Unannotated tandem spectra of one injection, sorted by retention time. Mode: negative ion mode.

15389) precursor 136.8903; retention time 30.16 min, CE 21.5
50.9999;0.01
70.8873;0.01
93.0332;0.07
93.0443;0.04
125.0375;0.01
136.8904;1.00

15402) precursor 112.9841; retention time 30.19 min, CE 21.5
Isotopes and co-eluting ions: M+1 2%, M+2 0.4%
59.0487;0.02
68.9942;1.00
112.9842;0.10

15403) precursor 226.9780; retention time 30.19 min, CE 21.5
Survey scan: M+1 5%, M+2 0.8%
68.9941;0.07
112.9841;1.00

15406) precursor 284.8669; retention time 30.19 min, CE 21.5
103.0347;0.02
112.9842;0.12
158.8894;0.08
169.9319;0.02
252.8769;1.00
263.2738;0.02

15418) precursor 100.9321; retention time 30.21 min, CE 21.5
99.9242;0.36
100.9244;0.62
100.9320;1.00
100.9446;0.51

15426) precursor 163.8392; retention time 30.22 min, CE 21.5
51.2651;0.02
63.3352;0.03
70.5295;0.21
76.6091;0.03
82.3686;0.03
86.4828;0.03
163.8392;1.00

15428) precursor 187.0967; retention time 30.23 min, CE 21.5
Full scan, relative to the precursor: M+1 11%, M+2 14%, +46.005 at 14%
59.0120;0.03
69.9999;0.36
83.9772;0.03
99.9242;0.11
100.9314;0.04
115.9190;0.08
125.0958;0.36
129.9350;0.04
142.8967;0.13
143.8978;0.17
157.2006;0.04
158.8919;0.16
159.8926;0.18
187.0968;1.00

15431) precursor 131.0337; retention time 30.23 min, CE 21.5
87.0435;0.73
99.9242;0.52
113.9248;1.00
114.0505;0.16
131.0335;0.23

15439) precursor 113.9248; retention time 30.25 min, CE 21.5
57.0329;0.04
59.0485;0.05
68.9942;1.00
69.9975;0.89
97.9294;0.04
113.9248;0.34

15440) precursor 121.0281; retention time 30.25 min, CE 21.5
69.9374;0.17
69.9418;0.15
121.0281;1.00

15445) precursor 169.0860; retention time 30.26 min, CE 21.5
71.0488;0.05
125.0957;1.00
134.8640;0.08
134.8932;0.21
146.9889;0.06
169.0864;0.40

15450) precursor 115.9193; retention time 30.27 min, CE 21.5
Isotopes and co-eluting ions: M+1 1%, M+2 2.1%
99.9243;0.13
115.9193;1.00

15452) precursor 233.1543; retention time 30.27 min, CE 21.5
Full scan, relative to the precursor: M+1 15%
66.0770;0.02
112.9839;0.10
137.0032;0.03
138.9988;0.25
159.1755;0.02
176.9426;0.02
188.9417;0.08
189.9402;0.02
200.9390;0.05
201.8784;0.04
201.9403;0.06
233.1542;1.00

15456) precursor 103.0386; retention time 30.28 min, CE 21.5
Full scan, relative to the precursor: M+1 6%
57.0330;1.00
59.0486;0.28
100.9253;0.07
101.0032;0.06
103.0386;0.16

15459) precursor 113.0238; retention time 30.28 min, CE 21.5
59.0487;0.02
68.9942;1.00

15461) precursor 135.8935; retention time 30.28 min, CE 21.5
60.1144;0.03
60.6440;0.04
70.2149;0.05
70.2191;0.30
89.0843;0.04
97.2676;0.04
117.7093;0.04
125.3944;0.04
135.8935;1.00

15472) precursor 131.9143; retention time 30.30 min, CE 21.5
65.0318;0.03
99.9241;0.12
100.9322;0.07
115.9193;1.00

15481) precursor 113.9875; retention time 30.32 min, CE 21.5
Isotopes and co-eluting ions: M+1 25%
57.0329;0.03
59.0486;0.04
68.9942;1.00
69.9976;0.94
97.9296;0.04
113.9875;0.18

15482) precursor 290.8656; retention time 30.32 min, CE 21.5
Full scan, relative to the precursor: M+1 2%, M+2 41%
164.8879;0.12
258.8756;1.00
290.8650;0.03

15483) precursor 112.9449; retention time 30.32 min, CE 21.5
68.9942;1.00

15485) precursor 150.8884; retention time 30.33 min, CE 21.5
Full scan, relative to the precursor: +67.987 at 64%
93.0330;0.12
107.0487;0.06
118.8983;1.00
119.8979;0.06
150.8883;0.29

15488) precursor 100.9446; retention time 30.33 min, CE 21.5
99.9243;0.38
100.9243;0.62
100.9320;1.00
100.9445;0.54

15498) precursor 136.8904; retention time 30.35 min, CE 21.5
55.9468;0.01
93.0331;0.09
93.0442;0.05
124.1258;0.01
136.8904;1.00

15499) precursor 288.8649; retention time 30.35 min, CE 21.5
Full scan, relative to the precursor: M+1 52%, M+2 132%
162.8873;0.09
245.0838;0.02
256.8748;1.00
288.8652;0.04

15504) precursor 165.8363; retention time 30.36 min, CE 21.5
57.9187;0.02
122.0313;0.03
149.1457;0.03
165.8363;1.00

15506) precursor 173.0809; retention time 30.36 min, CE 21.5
59.0123;0.07
78.9531;0.11
111.0800;0.55
112.9842;0.15
116.9272;0.07
129.8776;0.14
147.1164;0.06
173.0809;1.00

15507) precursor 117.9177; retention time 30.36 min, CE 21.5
99.9243;1.00
100.9244;0.14
101.9226;0.04
117.9178;0.25

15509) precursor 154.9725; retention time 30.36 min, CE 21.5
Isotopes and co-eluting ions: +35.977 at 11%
58.9899;0.12
60.9855;0.28
68.9941;0.20
77.9421;0.02
101.0374;0.03
111.0800;0.05
112.9842;1.00
154.9726;0.05

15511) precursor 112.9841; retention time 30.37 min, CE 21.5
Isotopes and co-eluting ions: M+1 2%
68.9942;1.00
112.9842;0.10

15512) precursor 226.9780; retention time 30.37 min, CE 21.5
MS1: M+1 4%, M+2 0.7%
68.9942;0.07
112.9842;1.00

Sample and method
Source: Solanum lycopersicum
Mass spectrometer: Thermo Q Exactive Plus Orbitrap
Study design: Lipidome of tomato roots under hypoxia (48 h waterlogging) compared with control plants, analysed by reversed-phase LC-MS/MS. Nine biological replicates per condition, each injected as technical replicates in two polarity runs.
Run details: method: C30 reversed phase, negative mode; treatment: hypoxia (48 h waterlogging); material: roots; extract: isopropanol/chloroform/methanol lipid extraction; strain: Moneymaker
Title: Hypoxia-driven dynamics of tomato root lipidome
